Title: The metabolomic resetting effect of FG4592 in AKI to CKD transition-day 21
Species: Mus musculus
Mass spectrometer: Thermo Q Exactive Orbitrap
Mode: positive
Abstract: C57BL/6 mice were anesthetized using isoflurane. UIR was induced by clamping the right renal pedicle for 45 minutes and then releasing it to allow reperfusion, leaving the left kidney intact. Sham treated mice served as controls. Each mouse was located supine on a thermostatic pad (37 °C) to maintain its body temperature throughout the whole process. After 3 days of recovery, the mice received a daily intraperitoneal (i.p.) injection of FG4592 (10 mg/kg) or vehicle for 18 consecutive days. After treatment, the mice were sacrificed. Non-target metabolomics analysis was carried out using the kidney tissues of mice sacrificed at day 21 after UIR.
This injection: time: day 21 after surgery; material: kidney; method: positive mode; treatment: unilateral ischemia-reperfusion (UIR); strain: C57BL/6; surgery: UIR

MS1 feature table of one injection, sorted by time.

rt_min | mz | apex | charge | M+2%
2.44 | 134.1 | 2.1e5 | - | -
2.44 | 211.1 | 1.8e5 | - | -
2.46 | 276.1 | 1.2e6 | 1 | -
2.46 | 216.1 | 9.8e5 | - | -
2.46 | 160.0 | 7.8e5 | 1 | -
2.46 | 182.1 | 7.5e5 | - | -
2.46 | 140.1 | 3.9e5 | - | -
2.46 | 112.1 | 2.7e5 | - | -
2.46 | 203.1 | 2.6e5 | - | -
2.46 | 221.2 | 1.9e5 | - | -
2.46 | 113.1 | 1.9e5 | - | -
2.49 | 128.1 | 1.2e6 | - | -
2.49 | 104.1 | 7.1e5 | - | -
2.49 | 120.1 | 6.4e5 | - | -
2.49 | 199.2 | 5.9e5 | - | -
2.49 | 153.1 | 4.1e5 | - | -
2.49 | 313.2 | 1.8e5 | - | -
2.51 | 133.0 | 3.2e6 | 1 | 8
2.51 | 144.1 | 1.1e6 | - | -
2.51 | 99.1 | 4.2e5 | - | -
2.51 | 99.0 | 3.5e5 | - | -
2.51 | 115.1 | 2.9e5 | - | -
2.51 | 188.1 | 2.2e5 | - | -
2.54 | 101.1 | 1.5e6 | - | -
2.54 | 127.1 | 6.9e5 | - | -
2.54 | 200.1 | 3.3e5 | - | -
2.54 | 140.1 | 3.2e5 | - | -
2.54 | 112.0 | 2.4e5 | - | -
2.56 | 116.1 | 1.8e6 | 1 | -
2.56 | 124.1 | 8.2e5 | - | -
2.56 | 213.1 | 6.3e5 | - | -
2.56 | 166.1 | 6.1e5 | - | -
2.56 | 219.1 | 5.6e5 | - | -
2.56 | 187.1 | 3.7e5 | - | -
2.56 | 129.1 | 3.6e5 | - | -
2.56 | 168.1 | 2.8e5 | - | -
2.56 | 170.1 | 2.2e5 | - | -
2.56 | 115.1 | 2.1e5 | - | -
2.59 | 410.3 | 1.6e6 | 1 | 5
2.59 | 143.0 | 1.1e6 | - | -
2.59 | 104.1 | 1.0e6 | - | -
2.59 | 160.0 | 7.9e5 | - | -
2.59 | 152.1 | 6.9e5 | - | -
2.59 | 182.1 | 5.8e5 | - | -
2.59 | 231.2 | 3.8e5 | - | -
2.59 | 140.0 | 3.1e5 | - | -
2.59 | 152.1 | 2.9e5 | - | -
2.59 | 173.1 | 1.7e5 | - | -
2.61 | 102.1 | 1.6e6 | 1 | -
2.61 | 126.1 | 1.0e6 | - | -
2.61 | 152.1 | 8.2e5 | - | -
2.61 | 155.1 | 2.4e5 | - | -
2.61 | 200.1 | 1.7e5 | - | -
2.61 | 201.1 | 1.7e5 | - | -
2.63 | 128.1 | 1.3e6 | - | -
2.63 | 268.1 | 8.3e5 | 1 | -
2.63 | 160.0 | 7.2e5 | - | -
2.63 | 213.1 | 6.3e5 | - | -
2.63 | 115.0 | 6.1e5 | - | -
2.63 | 156.0 | 4.9e5 | - | -
2.63 | 294.1 | 4.8e5 | - | -
2.63 | 156.1 | 2.7e5 | - | -
2.66 | 127.0 | 2.8e6 | 1 | 11
2.66 | 102.1 | 1.9e6 | 1 | -
2.66 | 284.1 | 1.2e6 | 1 | -
2.66 | 152.1 | 8.9e5 | - | -
2.66 | 114.1 | 7.8e5 | - | -
2.66 | 221.1 | 4.8e5 | - | -
2.66 | 167.1 | 2.9e5 | - | -
2.66 | 121.1 | 2.8e5 | - | -
2.66 | 117.1 | 2.5e5 | - | -
2.66 | 179.1 | 2.3e5 | - | -
2.66 | 143.1 | 2.0e5 | - | -
2.68 | 171.1 | 2.0e6 | - | -
2.68 | 128.1 | 1.2e6 | - | -
2.68 | 214.1 | 1.1e6 | 1 | -
2.68 | 144.1 | 1.1e6 | 1 | -
2.68 | 114.1 | 1.1e6 | - | -
2.68 | 150.1 | 8.8e5 | - | -
2.68 | 120.1 | 5.7e5 | - | -
2.68 | 119.1 | 5.4e5 | - | -
2.68 | 182.1 | 4.4e5 | - | -
2.68 | 153.1 | 3.8e5 | - | -
2.68 | 142.1 | 2.6e5 | - | -
2.68 | 109.0 | 2.2e5 | - | -
2.68 | 148.1 | 2.0e5 | - | -
2.68 | 256.2 | 1.8e5 | - | -
2.71 | 102.1 | 1.6e6 | 1 | -
2.71 | 143.0 | 1.1e6 | - | -
2.71 | 127.1 | 7.7e5 | - | -
2.71 | 115.0 | 6.2e5 | - | -
2.71 | 156.0 | 5.7e5 | - | -
2.71 | 237.2 | 5.2e5 | - | -
2.71 | 99.1 | 3.8e5 | - | -
2.71 | 210.1 | 3.7e5 | - | -
2.71 | 215.0 | 2.7e5 | - | -
2.71 | 115.1 | 2.3e5 | - | -
2.71 | 288.0 | 2.2e5 | - | -
2.71 | 112.1 | 2.1e5 | - | -
2.73 | 205.1 | 2.3e6 | - | -
